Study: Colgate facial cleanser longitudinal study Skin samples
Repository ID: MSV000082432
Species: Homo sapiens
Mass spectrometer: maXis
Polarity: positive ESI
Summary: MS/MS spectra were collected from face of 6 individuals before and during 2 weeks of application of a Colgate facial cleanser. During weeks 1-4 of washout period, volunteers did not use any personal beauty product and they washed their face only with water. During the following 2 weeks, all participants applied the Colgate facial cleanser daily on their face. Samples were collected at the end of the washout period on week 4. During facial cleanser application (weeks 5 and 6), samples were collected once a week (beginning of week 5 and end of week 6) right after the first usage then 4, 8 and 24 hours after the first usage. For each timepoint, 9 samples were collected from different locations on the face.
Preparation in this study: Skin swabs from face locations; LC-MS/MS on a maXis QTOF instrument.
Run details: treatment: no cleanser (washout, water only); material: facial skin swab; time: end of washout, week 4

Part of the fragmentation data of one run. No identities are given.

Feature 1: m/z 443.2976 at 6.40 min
95.0800 53
139.1148 62
153.1218 69
157.0994 70
165.0911 87
191.1780 61
211.9264 65
225.1192 74
246.1011 71
247.1977 70
381.1394 56
383.1705 81
399.1474 79
417.1616 100

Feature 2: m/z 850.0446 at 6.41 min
227.9210 4
255.0008 4
299.9258 4
320.9171 4
431.9451 6
442.0042 6
451.9420 4
543.9640 4
655.9688 7
675.9827 13
695.9874 4
807.9980 100
808.9995 15
850.0441 51

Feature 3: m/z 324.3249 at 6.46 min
111.1146 2
148.1093 2
161.0639 2
164.1526 3
165.0333 2
219.2062 2
219.9982 1
265.2498 3
267.2597 2
283.2573 2
285.2809 3
293.2083 2
322.2499 2
324.3280 100

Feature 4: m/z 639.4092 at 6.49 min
121.0999 5
123.0404 5
133.1000 6
209.1371 5
241.1912 7
265.1736 6
283.2813 7
305.1847 6
337.1025 11
553.3104 5
595.3762 5
618.4193 5
637.3580 7
639.4150 100

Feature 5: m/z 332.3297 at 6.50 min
91.0546 57
92.0577 5
137.0114 5
149.0608 7
240.2619 100
241.2657 20

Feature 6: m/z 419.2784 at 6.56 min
133.0825 7
136.0848 5
149.1342 5
173.0806 5
221.1327 7
239.1407 4
297.2789 15
298.2799 6
304.1859 6
333.1747 6
415.1729 6
417.2043 5
417.3734 11
419.2745 100

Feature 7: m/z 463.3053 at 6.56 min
89.0633 46
133.0862 80
177.1141 50
181.1225 41
188.1010 38
195.1112 32
211.1348 39
213.1466 32
271.1538 36
313.1736 44
343.2260 36
390.2275 33
460.2693 34
461.2890 100

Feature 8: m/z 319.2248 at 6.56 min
123.0764 33
135.0674 47
151.0935 46
163.0513 70
177.1188 37
211.2037 41
218.9713 28
279.1553 37
285.2343 100
286.2292 58
297.1266 30
303.1742 40
303.2462 59
317.2133 20

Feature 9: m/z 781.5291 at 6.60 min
99.1178 1
175.0955 1
224.1245 1
483.3050 1
540.3317 1
591.3629 1
694.0333 1
761.3619 1
777.5756 1
778.4855 1
778.5785 1
779.3663 1
779.4949 1
781.5347 100

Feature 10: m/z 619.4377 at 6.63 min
246.9209 3
267.9381 2
269.9459 3
290.9342 2
329.9536 2
331.9522 2
393.9724 4
413.9733 4
455.9789 2
539.9901 4
540.0125 4
557.9987 2
617.3785 3
619.4452 100

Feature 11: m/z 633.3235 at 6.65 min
133.1061 10
213.0204 13
239.1517 10
251.1280 12
256.2404 10
271.1694 14
283.2087 15
291.1699 11
325.2622 11
337.1016 10
341.2495 13
513.3750 18
631.4152 31
633.3246 100

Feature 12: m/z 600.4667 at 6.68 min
89.0622 16
169.1066 11
177.1078 14
227.1281 10
257.2503 27
297.2389 11
330.2542 11
347.2805 10
415.2543 18
464.3259 11
531.3730 10
583.4530 23
597.4510 26
600.4722 100

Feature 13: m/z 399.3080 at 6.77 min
187.0174 2
197.1469 2
296.2926 4
297.2878 3
309.2817 5
310.2771 3
322.2584 2
323.2728 2
335.2954 2
353.3252 2
382.3364 2
383.2021 2
397.2813 2
399.3085 100

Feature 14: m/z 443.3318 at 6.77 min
85.0273 3
151.1012 3
193.0802 3
203.1805 4
221.1204 3
282.2570 3
299.2607 6
324.2863 3
347.3153 5
363.3602 4
409.1504 4
441.3649 4
441.4216 3
443.3337 100

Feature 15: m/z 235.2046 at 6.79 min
109.0994 100
113.9621 34
123.1140 61
175.1435 47
191.1377 72
217.1919 57
218.1880 41
219.2088 93

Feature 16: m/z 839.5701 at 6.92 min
145.1247 2
277.1710 2
282.1713 3
395.3095 4
413.3181 3
429.3874 2
515.2618 33
516.2800 6
822.5159 2
835.4780 3
836.6186 2
837.4791 3
837.5150 4
839.5740 100

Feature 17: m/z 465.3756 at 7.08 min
89.0619 22
111.0792 23
133.0845 72
174.0163 19
177.1101 42
181.0811 27
219.1601 17
221.1335 19
223.1203 23
224.0528 18
271.2471 36
283.1707 100
315.0357 17
383.3136 37

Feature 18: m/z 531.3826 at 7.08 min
99.0708 48
233.1065 55
250.1497 42
251.1296 42
319.1002 36
400.2871 43
452.3814 88
488.2661 38
488.3136 41
498.3372 47
510.3225 46
513.3625 37
529.3409 100
529.3799 64

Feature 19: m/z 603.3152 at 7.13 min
133.0862 6
177.1097 6
221.1421 6
285.2774 6
327.2027 9
328.2073 5
329.3055 4
337.1042 4
435.3671 7
483.3540 5
523.4197 100
524.4296 30
525.4358 9
603.3135 43

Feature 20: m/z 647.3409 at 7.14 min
89.0580 3
133.0835 3
177.1113 3
249.1889 2
330.3076 2
371.2264 5
523.3542 2
527.3908 10
528.3987 3
567.4453 20
568.4473 5
593.4084 2
645.4385 3
647.3393 100

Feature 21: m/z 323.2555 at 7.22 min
109.1030 4
125.0608 4
135.0813 5
167.1034 3
217.1353 4
219.2099 4
261.0942 5
262.1133 5
277.2199 6
289.2177 3
293.1936 3
313.1885 4
321.2408 23
323.2537 100

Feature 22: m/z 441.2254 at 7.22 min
115.0752 2
151.0952 15
175.1464 3
177.1101 5
193.1245 3
202.1659 3
223.1748 3
307.2636 3
361.3292 4
369.2777 3
438.8051 2
439.2220 3
439.2941 8
441.2243 100

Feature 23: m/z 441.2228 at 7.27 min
109.0940 2
119.0733 2
151.0840 4
193.0794 2
271.1404 2
271.1634 2
361.3408 2
383.3070 2
420.2443 2
425.3124 2
425.3543 2
439.2904 2
439.3219 3
441.2243 100

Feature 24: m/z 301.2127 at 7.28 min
95.0842 5
107.0806 5
111.1136 5
123.1082 5
219.2072 7
229.2373 4
235.2025 4
237.2171 11
238.2211 10
239.2371 4
255.2268 6
283.2576 7
299.2562 5
301.2083 100

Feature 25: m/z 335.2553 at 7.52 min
161.1300 7
253.1348 4
265.7160 2
277.1451 3
291.2193 3
293.2328 4
297.1879 4
307.1911 4
319.2395 6
319.3004 4
333.1516 3
333.2736 3
333.3391 5
335.2518 100

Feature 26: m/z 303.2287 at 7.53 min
229.1039 13
238.2064 8
239.2276 9
259.2389 9
267.1167 4
267.1662 7
284.2570 5
301.3482 7
303.2305 100

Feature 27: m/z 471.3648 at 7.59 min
97.0658 2
207.1417 2
212.1416 2
237.1059 2
309.2809 2
393.3326 2
395.2898 1
411.3466 2
433.2993 2
449.2742 2
453.3650 2
469.3139 16
469.4504 2
471.3649 100

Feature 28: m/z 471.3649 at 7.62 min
105.0332 3
123.1167 3
133.9702 2
177.1080 3
222.0275 3
342.2446 2
352.3327 3
357.1895 3
409.3559 3
455.3579 6
469.2037 3
469.3165 14
469.3606 4
471.3642 100

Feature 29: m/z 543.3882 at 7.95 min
110.1051 10
115.0362 11
133.0847 10
167.1118 11
174.1208 11
177.1208 15
180.1229 10
238.1234 10
240.2412 12
242.2897 10
245.1655 12
252.1286 11
323.2534 11
543.3876 100

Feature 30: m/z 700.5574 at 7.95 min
89.0581 20
112.1202 18
133.0864 27
199.1084 19
232.1717 19
237.1203 19
283.0307 20
338.2466 22
366.2557 18
381.1925 21
387.2491 20
401.2346 42
698.3942 25
700.5612 100

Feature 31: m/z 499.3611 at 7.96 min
157.0993 2
197.1221 2
221.0801 2
239.2323 2
339.2891 2
381.2734 11
439.2395 2
440.3149 2
480.3621 3
480.4421 2
481.3872 3
497.2892 2
497.3549 17
499.3602 100

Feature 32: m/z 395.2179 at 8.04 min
95.0525 20
128.1049 21
142.9327 22
167.0670 25
171.0925 20
176.1530 25
209.0793 19
240.1710 18
265.2505 20
267.1183 19
353.2803 28
371.2177 18
377.3393 22
395.2139 100

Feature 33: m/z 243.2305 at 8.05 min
99.0821 2
103.0794 3
131.1099 4
159.1420 3
183.0952 2
192.1984 3
197.1475 2
225.1537 1
226.1533 2
243.2340 100

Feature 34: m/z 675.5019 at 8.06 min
94.0647 2
123.0471 2
167.1068 3
177.1659 2
214.1344 2
253.1866 1
255.1222 2
277.2209 1
343.1797 2
425.3228 1
481.4062 2
672.4474 2
673.4596 2
675.4991 100

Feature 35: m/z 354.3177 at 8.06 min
99.0603 49
113.0771 37
175.1512 41
191.1459 37
193.0747 34
207.0889 31
209.0718 32
293.2072 38
296.2197 32
313.2867 33
314.2906 34
331.2992 100
332.3066 55
333.2969 32

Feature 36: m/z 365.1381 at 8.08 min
149.0315 10
193.0807 7
209.1155 15
237.1485 10
249.1151 19
251.1198 14
264.2723 7
265.2092 7
305.0596 6
305.1751 9
349.2744 8
363.1745 6
363.2552 16
365.1407 100

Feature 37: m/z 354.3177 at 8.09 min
95.0158 18
100.0680 27
107.0450 26
109.1015 37
111.0601 19
182.0800 23
279.2639 28
307.2627 57
315.3015 19
331.3011 100
332.3098 39
338.3011 24
352.0934 20
354.3125 94

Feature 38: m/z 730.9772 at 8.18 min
89.0609 43
166.0853 23
175.1501 19
179.1070 19
205.1562 24
402.2974 21
407.2958 19
606.8538 21
631.4623 19
727.5041 36
728.0416 20
728.4685 21
728.5118 50
730.9825 100

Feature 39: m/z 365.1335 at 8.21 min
97.0611 78
177.0499 58
179.0600 58
195.1680 44
223.0934 67
225.2548 60
237.1105 56
251.1176 46
288.2839 53
363.2175 100
363.2820 72

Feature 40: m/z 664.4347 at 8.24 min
133.0854 19
144.0756 4
181.0869 4
210.1141 4
221.1405 6
254.1319 4
263.1675 4
335.2201 4
421.2352 5
523.2788 4
661.4650 8
661.9525 15
662.4521 11
664.4380 100

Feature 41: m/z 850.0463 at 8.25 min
136.0836 6
203.1389 6
245.9306 9
292.9171 6
319.9389 9
359.9386 7
421.3379 6
543.9647 5
573.2756 6
807.9948 100
808.9953 10
809.0420 7
847.5469 10
850.0474 37

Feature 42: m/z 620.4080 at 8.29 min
89.0608 13
223.0901 12
289.9385 14
290.9341 16
333.9438 14
393.9698 13
413.9644 13
475.9931 17
477.9842 18
540.0045 25
558.0222 24
617.4539 22
617.9170 13
620.4075 100

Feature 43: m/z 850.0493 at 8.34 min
208.1372 8
297.9328 7
319.9243 8
471.9536 7
510.3762 8
543.9592 12
563.9574 9
635.9656 9
675.9783 17
808.0108 100
809.0020 29
846.5917 10
847.5660 9
850.0453 36

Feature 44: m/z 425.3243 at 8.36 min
87.0792 11
109.1029 9
121.0984 8
216.1934 8
217.1916 11
226.2179 8
233.1154 7
237.1075 10
243.2103 16
244.2242 13
247.2433 8
324.3248 14
407.3607 8
425.3218 100

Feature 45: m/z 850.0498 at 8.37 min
109.0944 7
139.0435 6
187.1433 6
248.9118 10
251.1231 10
346.3305 6
353.1813 7
523.9673 9
585.9942 7
675.9763 14
676.9973 6
808.0008 100
809.0015 16
850.0387 30

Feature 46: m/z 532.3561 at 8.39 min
93.0672 89
98.9880 60
101.0938 88
189.1687 65
195.0955 74
207.0771 71
239.1212 69
277.1783 67
279.1496 61
285.1687 72
301.2227 71
327.1475 85
342.1795 74
532.3552 100

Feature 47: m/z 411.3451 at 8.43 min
109.1041 3
139.0661 3
175.1478 2
223.1280 2
226.2193 4
227.2164 3
244.2309 4
271.1531 2
283.1041 2
305.1417 3
395.3721 6
408.1985 2
409.1374 3
411.3415 100

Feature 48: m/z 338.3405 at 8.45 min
97.0989 13
109.0981 8
111.1138 13
114.0893 11
125.1278 7
128.1044 9
135.1132 8
149.1283 8
156.1358 8
240.2243 8
303.2980 33
304.3021 9
321.3085 100
322.3116 24

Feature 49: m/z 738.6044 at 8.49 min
145.1220 100
146.1245 9
175.1319 8
217.1785 17
267.1544 8
289.2341 31
290.2397 10
361.2961 13
433.3428 7
505.4001 9
721.5760 13
735.5495 13
736.5645 9
738.6068 30

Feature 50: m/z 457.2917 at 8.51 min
97.0648 80
167.1420 73
171.1013 87
187.1512 67
191.1878 60
215.2098 62
239.2320 58
247.1727 66
253.1381 100
268.2673 67
278.1583 95
325.1889 62
341.2607 73
421.3445 63

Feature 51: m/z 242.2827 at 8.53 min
115.0740 9
141.0477 11
167.0930 11
205.0770 9
242.2808 100

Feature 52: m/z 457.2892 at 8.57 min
116.0707 65
122.0675 99
123.0419 62
181.1220 100
240.2260 94
243.2027 82
267.1169 73
271.1089 94
281.1687 66
285.3174 66
297.1235 77
325.1421 70
339.1737 63
439.3527 63

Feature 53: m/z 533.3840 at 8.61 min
89.0598 8
95.0891 10
133.0861 13
161.1183 8
162.1266 8
189.0924 11
267.1326 10
267.1519 9
283.1877 12
298.2609 10
341.3464 7
516.4969 9
531.3743 17
533.3790 100

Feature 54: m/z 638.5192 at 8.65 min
87.0483 9
101.0703 9
103.0765 11
109.0968 8
171.1380 17
219.1634 9
227.2000 100
228.2029 17
251.1233 9
255.2172 8
285.2815 8
635.4368 12
635.4747 8
638.5167 79

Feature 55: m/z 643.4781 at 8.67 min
99.0804 12
102.9906 12
117.0904 20
124.0856 16
175.1366 21
177.1430 14
205.1391 12
221.0765 15
255.1145 12
267.1183 14
433.2434 17
608.5569 13
641.4608 21
643.4746 100

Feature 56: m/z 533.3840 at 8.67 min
167.0700 30
177.1590 24
215.1429 26
254.2458 39
263.2324 28
273.1875 34
280.2629 100
282.2823 27
296.2574 51
298.2764 22
320.2552 21
531.3528 35
531.4014 78
531.4365 31

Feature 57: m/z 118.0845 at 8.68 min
77.8598 6
98.9376 12
118.0831 100

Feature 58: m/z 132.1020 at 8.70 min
86.0961 76
103.9547 8
121.9680 16
132.1041 100

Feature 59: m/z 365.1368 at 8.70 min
111.0568 11
125.0686 13
159.1130 10
169.0914 15
193.1712 8
196.0709 11
221.1076 9
263.1759 9
265.1501 8
307.1507 15
324.2071 7
349.1788 9
363.2531 9
365.1410 100

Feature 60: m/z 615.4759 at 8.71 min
101.0942 3
103.0745 4
108.0570 5
110.0685 4
185.1349 4
301.1878 4
327.1462 5
411.3578 21
412.3589 4
594.5369 3
597.5285 4
612.4716 4
613.4519 4
615.4786 100

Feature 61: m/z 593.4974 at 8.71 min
85.0988 24
97.0997 43
117.0925 36
147.1204 28
227.2047 94
227.2367 100
251.1842 26
284.2754 24
285.2800 50
310.3052 49
355.0716 39
377.2896 26
591.4321 36
593.4949 52

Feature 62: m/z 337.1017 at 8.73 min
121.1009 8
151.1108 10
163.0603 8
165.0915 12
234.1145 10
235.1357 9
265.1058 7
267.2641 7
293.2068 9
318.2095 7
335.1795 7
335.2284 10
335.2741 7
337.1044 100

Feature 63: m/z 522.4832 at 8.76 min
101.0726 45
109.0991 37
137.1396 51
177.1321 46
186.1826 39
249.1047 42
266.2544 100
280.2641 56
284.2595 90
397.3022 66
503.4373 38
504.4783 49
519.3559 65
520.3412 42

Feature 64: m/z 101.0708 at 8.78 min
100.0429 7
100.1122 24
101.0733 100
101.1075 13

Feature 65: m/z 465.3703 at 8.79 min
109.0655 57
123.0407 56
129.0909 52
132.0997 48
163.0696 88
182.0938 76
193.1200 100
203.1724 54
253.8874 67
275.2072 60
297.1367 59
299.0568 57
337.1414 56
463.3679 63

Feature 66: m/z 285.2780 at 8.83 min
93.0696 5
135.0902 6
137.0537 6
181.1593 6
228.1697 5
237.2263 4
249.1547 5
255.2296 5
257.2506 100
258.2488 14
267.2553 6
269.2492 4
275.2619 10
285.2807 86

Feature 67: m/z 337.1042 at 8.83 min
84.0767 6
97.0631 12
111.1151 6
128.1087 8
155.1059 6
165.0448 9
167.0669 5
207.1384 8
212.1990 6
225.1063 5
249.1403 6
261.2105 5
279.1653 6
337.1036 100

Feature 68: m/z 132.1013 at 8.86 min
121.9629 18
132.1010 100

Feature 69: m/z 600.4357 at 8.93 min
115.1114 54
117.0897 47
154.0979 14
173.1531 100
231.1950 21
233.1717 35
243.1700 13
244.1817 13
291.2187 14
311.2224 12
369.2559 14
445.3156 23
598.4012 11
598.4725 23

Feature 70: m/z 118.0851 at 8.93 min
118.0852 100
118.1186 29

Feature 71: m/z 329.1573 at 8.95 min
95.0809 21
107.0836 13
110.0580 16
125.0515 15
183.0715 15
215.0976 13
221.0989 12
239.0813 12
269.1697 16
270.2738 15
285.1868 17
286.2762 16
311.2295 17
329.1567 100

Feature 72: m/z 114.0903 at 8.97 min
113.9669 11
114.0899 100

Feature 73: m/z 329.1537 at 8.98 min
93.0660 12
125.0680 12
165.0926 15
179.1443 13
197.0780 10
211.1281 9
251.0010 9
271.1525 9
293.1698 9
293.2396 6
294.1786 8
327.1370 13
327.3181 11
329.1558 100

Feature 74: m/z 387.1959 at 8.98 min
95.0854 35
119.0793 22
149.0574 19
181.0831 26
197.0742 27
215.0230 27
256.1215 21
297.2709 20
336.1102 21
351.2281 31
385.1183 24
385.2166 28
385.2911 44
387.2008 100

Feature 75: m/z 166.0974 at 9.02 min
124.0737 95
124.0886 88
125.1482 25
148.0290 81
149.0518 100

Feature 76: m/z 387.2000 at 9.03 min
124.0454 71
141.0979 57
169.0884 48
215.1455 53
255.1251 64
255.1738 69
297.0839 57
326.9843 42
329.1370 40
337.1704 46
353.2110 45
385.1963 68
385.3043 100
385.3615 60

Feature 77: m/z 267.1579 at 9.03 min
98.9844 83
124.0422 22
137.0933 100
170.1272 47
180.0564 52
189.1299 50
191.1819 64
193.0822 73
197.1906 67
204.1502 13
251.1257 62
251.1630 44

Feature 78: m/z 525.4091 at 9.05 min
84.0652 24
101.0636 32
226.1614 26
236.2415 100
250.2586 31
253.2063 23
273.1872 28
383.1477 30
421.2574 24
490.4640 29
508.4768 94
509.5011 29
511.4186 31
522.5796 29

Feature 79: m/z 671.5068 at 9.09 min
87.0473 3
97.0680 2
115.0739 3
141.1614 2
175.1375 2
281.2438 2
356.0658 2
399.2006 2
443.3016 4
521.4090 2
624.4150 2
669.4483 3
669.5178 2
671.5038 100

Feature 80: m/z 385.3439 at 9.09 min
95.0901 42
135.0780 41
137.0544 41
163.1083 40
193.0804 37
201.1574 54
219.2043 34
259.2381 57
270.1436 38
327.2437 43
338.3351 100
341.1822 37
367.3366 52
383.2080 37

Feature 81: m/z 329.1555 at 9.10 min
155.0995 10
182.0940 10
183.0573 8
193.1560 10
201.1147 9
215.9798 12
237.0158 9
237.1141 8
239.1235 10
255.1249 8
283.1704 14
309.1611 10
327.1433 5
329.1555 100

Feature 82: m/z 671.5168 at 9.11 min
87.0469 60
117.0887 53
149.1270 52
175.1291 100
177.1124 61
202.1650 69
217.1370 69
237.1426 56
240.1582 55
269.1544 62
281.1732 56
411.3737 94
420.0004 53
669.4808 55

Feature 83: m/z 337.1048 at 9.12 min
97.0963 18
177.1307 14
220.1365 11
236.8061 7
239.1031 10
277.1454 13
281.1184 13
290.2211 19
319.3080 5
335.1898 13
335.2247 6
337.1056 100

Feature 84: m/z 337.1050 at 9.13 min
181.1358 30
203.0104 36
226.2181 31
252.1389 35
256.0902 30
264.1756 38
277.2230 35
279.1324 43
319.1610 43
319.2406 34
321.3263 40
322.0602 27
335.1872 57
335.2281 100

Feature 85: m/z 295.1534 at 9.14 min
94.9389 5
165.0544 20
224.0936 18
256.2630 11
267.0029 18
283.0301 10
293.2023 10
295.1512 100

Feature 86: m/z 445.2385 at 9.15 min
149.0234 16
155.1151 13
157.0834 12
181.0710 15
191.1384 13
196.0797 13
229.2004 14
309.1772 12
359.0337 17
402.3832 11
431.1083 10
443.2246 20
443.3924 15
445.2406 100

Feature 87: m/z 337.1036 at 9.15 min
125.0517 5
125.1341 5
127.1090 7
141.0905 6
191.1857 7
205.0767 7
229.1880 6
276.2705 6
291.1482 6
293.1324 5
321.3148 9
335.1133 7
335.1846 5
337.1006 100

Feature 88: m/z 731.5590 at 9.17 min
109.1056 10
117.0922 13
133.0855 10
184.1146 10
281.1359 10
307.1834 10
309.1580 12
329.1576 13
347.0824 11
371.1681 10
445.2573 10
467.3757 10
729.5417 40
731.5654 100

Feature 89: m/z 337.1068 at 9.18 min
119.0886 14
168.1525 14
171.1879 9
182.1205 8
183.0580 13
211.0996 11
237.1527 18
257.2621 11
275.2758 9
277.1089 10
299.0634 10
303.3102 10
334.1830 4
337.1054 100

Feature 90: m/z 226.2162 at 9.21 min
109.0945 12
111.0393 4
125.0960 10
133.9543 5
161.0952 8
169.0832 10
169.1269 10
201.9702 12
209.1299 12
226.2150 100

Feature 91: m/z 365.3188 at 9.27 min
135.1049 56
135.1179 63
143.0828 51
157.1013 100
159.1196 55
169.1003 63
179.1055 58
183.1122 83
212.1544 83
219.2131 59
239.1773 78
261.0768 54
321.2010 72
363.2507 60
